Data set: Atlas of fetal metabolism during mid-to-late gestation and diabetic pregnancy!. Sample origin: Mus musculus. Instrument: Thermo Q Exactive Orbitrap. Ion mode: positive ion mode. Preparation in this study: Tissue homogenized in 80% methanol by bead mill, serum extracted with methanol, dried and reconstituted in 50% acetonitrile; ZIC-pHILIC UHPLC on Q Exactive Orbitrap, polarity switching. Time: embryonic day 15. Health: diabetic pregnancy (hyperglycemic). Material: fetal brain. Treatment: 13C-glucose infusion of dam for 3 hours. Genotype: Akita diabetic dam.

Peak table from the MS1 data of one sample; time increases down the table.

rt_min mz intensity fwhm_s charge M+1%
9.14 212.104 1.6e5 79 - -
9.14 351.185 1.3e5 19 1 22
9.14 213.093 1.1e5 63 - -
9.14 279.046 1.1e5 16 - -
9.14 198.075 1.1e5 19 - -
9.14 180.086 8.9e4 32 - -
9.14 126.102 8.8e4 29 - -
9.14 288.031 6.8e4 16 1 20
9.14 212.050 5.0e4 41 - -
9.14 132.101 4.6e4 146 - -
9.14 215.101 4.5e4 22 - -
9.14 469.047 3.7e4 19 - -
9.14 152.070 3.7e4 22 - -
9.14 618.196 3.3e4 29 - -
9.14 256.926 3.2e4 28 - -
9.14 220.057 3.1e4 13 - -
9.14 424.036 2.9e4 32 - -
9.14 176.091 2.9e4 95 - -
9.14 98.984 2.5e4 25 - -
9.14 168.068 2.5e4 133 - -
9.14 332.052 2.3e4 22 - -
9.14 348.138 2.2e4 13 - -
9.14 398.991 2.1e4 16 - -
9.14 265.065 2.0e4 19 - -
9.14 321.127 2.0e4 22 - -
9.14 414.881 2.0e4 19 - -
9.14 766.143 2.0e4 19 - -
9.14 89.071 1.6e4 79 - -
9.14 192.049 1.4e4 19 - -
9.14 218.123 1.3e4 22 - -
9.14 109.076 1.3e4 19 - -
9.14 150.057 1.2e4 29 - -
9.14 189.147 1.2e4 57 - -
9.14 174.127 1.1e4 63 - -
9.20 283.017 2.1e5 25 1 22
9.20 262.039 8.5e4 19 - -
9.20 282.099 8.3e4 25 - -
9.20 432.064 8.3e4 16 1 28
9.20 266.049 5.4e4 19 - -
9.20 263.042 4.5e4 19 - -
9.20 380.110 3.8e4 13 - -
9.20 283.075 3.8e4 41 - -
9.20 122.081 2.5e4 253 - -
9.20 240.924 2.2e4 25 - -
9.20 298.991 2.1e4 16 - -
9.20 246.035 2.1e4 22 - -
9.20 262.090 2.0e4 22 - -
9.20 278.908 2.0e4 25 - -
9.20 249.045 2.0e4 19 - -
9.20 242.041 2.0e4 16 - -
9.20 280.069 1.9e4 16 - -
9.20 166.085 1.8e4 115 - -
9.20 83.061 1.4e4 83 - -
9.20 104.059 1.4e4 128 - -
9.20 431.140 1.2e4 19 - -
9.25 313.027 1.7e5 19 1 26
9.25 219.004 1.6e5 22 1 24
9.25 308.072 1.4e5 22 1 26
9.25 219.096 1.4e5 19 - -
9.25 237.014 1.1e5 22 1 28
9.25 291.046 1.1e5 22 1 22
9.25 212.123 7.4e4 29 - -
9.25 290.062 6.7e4 22 1 27
9.25 316.131 6.0e4 19 - -
9.25 203.113 5.0e4 19 - -
9.25 276.046 4.6e4 16 - -
9.25 184.102 3.5e4 54 - -
9.25 255.025 3.1e4 16 - -
9.25 227.221 2.9e4 44 - -
9.25 252.070 2.5e4 16 - -
9.25 277.049 2.4e4 12 - -
9.25 188.031 2.2e4 12 - -
9.25 140.994 2.1e4 19 - -
9.25 472.122 2.0e4 13 - -
9.25 222.014 1.8e4 16 - -
9.25 158.055 1.7e4 16 - -
9.25 175.107 1.5e4 41 - -
9.25 215.163 1.3e4 66 - -
9.30 303.046 8.2e4 25 - -
9.30 171.004 6.3e4 19 - -
9.30 321.056 4.6e4 19 - -
9.30 142.947 3.1e4 32 - -
9.30 347.165 2.8e4 19 - -
9.30 156.098 2.6e4 28 - -
9.30 343.038 2.5e4 19 - -
9.30 171.137 2.3e4 92 - -
9.30 296.096 1.9e4 38 - -
9.30 129.065 1.4e4 73 - -
9.30 346.087 1.1e4 12 - -
9.35 231.010 1.8e5 19 - -
9.35 246.984 3.7e4 19 - -
9.35 617.945 3.0e4 41 - -
9.35 346.123 2.3e4 25 - -
9.35 198.942 2.0e4 12 - -
9.35 189.122 1.6e4 25 - -
9.35 293.096 1.4e4 19 - -
9.35 226.106 1.1e4 120 - -
9.40 295.148 2.3e5 54 1 17
9.40 316.031 1.6e5 19 - -
9.40 428.077 1.1e5 19 - -
9.40 589.041 8.5e4 16 - -
9.40 338.013 6.2e4 16 - -
9.40 228.122 5.3e4 86 - -
9.40 176.961 4.5e4 35 - -
9.40 298.021 4.4e4 22 - -
9.40 361.005 4.1e4 13 - -
9.40 665.035 3.9e4 16 - -
9.40 590.105 3.8e4 19 - -
9.40 186.015 3.5e4 16 - -
9.40 319.159 3.0e4 13 - -
9.40 250.037 2.9e4 35 - -
9.40 520.250 2.6e4 25 - -
9.40 205.117 2.2e4 16 - -
9.40 193.987 2.2e4 25 - -
9.40 288.057 1.8e4 13 - -
9.40 114.055 1.1e4 16 - -
9.46 343.190 2.4e5 22 1 7
9.46 315.184 1.0e5 25 - -
9.46 215.032 8.8e4 16 - -
9.46 340.180 6.7e4 22 - -
9.46 212.135 5.9e4 41 - -
9.46 434.012 4.3e4 13 - -
9.46 618.070 3.8e4 54 - -
9.46 296.059 3.6e4 13 - -
9.46 219.987 3.4e4 13 - -
9.46 609.117 3.4e4 16 - -
9.46 301.168 3.0e4 51 - -
9.46 312.174 2.8e4 25 - -
9.46 241.969 2.3e4 19 - -
9.46 342.187 2.2e4 16 - -
9.46 365.128 1.8e4 19 - -
9.46 314.179 1.3e4 25 - -
9.46 201.111 1.2e4 370 - -
9.46 270.180 1.0e4 41 - -
9.51 212.086 1.9e5 130 - -
9.51 260.052 9.5e4 25 - -
9.51 257.148 4.4e4 200 - -
9.51 684.252 3.0e4 25 - -
9.51 244.116 2.3e4 60 - -
9.51 211.848 2.0e4 96 - -
9.51 145.133 1.5e4 16 - -
9.51 394.187 1.4e4 118 - -
9.51 426.989 1.4e4 16 - -
9.51 315.047 1.3e4 41 - -
9.56 212.083 2.0e5 133 - -
9.56 205.154 1.6e5 25 1 12
9.56 256.164 1.4e5 427 1 13
9.56 136.061 1.3e5 32 - -
9.56 722.024 6.9e4 13 - -
9.56 726.972 5.4e4 16 - -
9.56 709.644 4.6e4 28 - -
9.56 538.080 3.4e4 16 - -
9.56 605.976 3.3e4 22 - -
9.56 649.018 3.2e4 22 - -
9.56 318.175 2.0e4 13 - -
9.56 440.071 2.0e4 16 - -
9.56 725.922 1.5e4 28 - -
9.56 157.028 1.1e4 28 - -
9.56 195.064 1.1e4 35 - -
9.61 139.017 1.6e5 41 - -
9.61 364.063 1.4e5 19 - -
9.61 546.996 8.5e4 25 1 29
9.61 348.068 7.9e4 22 - -
9.61 621.190 7.5e4 48 2 63
9.61 180.044 5.1e4 38 - -
9.61 177.050 4.8e4 16 - -
9.61 586.973 4.5e4 32 - -
9.61 97.991 4.1e4 38 - -
9.61 184.046 3.6e4 22 - -
9.61 621.815 2.7e4 54 - -
9.61 365.205 1.9e4 334 - -
9.61 828.587 1.7e4 35 - -
9.61 396.105 1.6e4 13 - -
9.67 212.060 2.1e5 121 1 8
9.67 319.112 1.3e5 16 - -
9.67 709.931 1.3e5 44 - -
9.67 338.040 1.2e5 19 - -
9.67 710.074 1.0e5 48 - -
9.67 768.029 9.4e4 16 1 28
9.67 621.566 9.1e4 25 - -
9.67 321.013 7.1e4 16 - -
9.67 627.945 6.1e4 28 - -
9.67 284.082 5.6e4 19 - -
9.67 207.005 3.7e4 19 - -
9.67 750.065 3.6e4 25 - -
9.67 364.098 3.5e4 22 - -
9.67 282.075 2.6e4 13 - -
9.67 142.086 2.5e4 136 - -
9.67 214.970 2.4e4 54 - -
9.67 145.096 2.3e4 48 - -
9.67 193.133 2.3e4 198 - -
9.67 719.086 2.3e4 28 - -
9.67 274.013 2.2e4 16 - -
9.67 228.025 2.2e4 19 - -
9.67 417.159 2.0e4 16 - -
9.67 589.006 1.9e4 19 - -
9.67 827.918 1.8e4 54 - -
9.67 223.037 1.7e4 13 - -
9.67 284.042 1.4e4 16 - -
9.67 552.953 9.7e3 13 - -
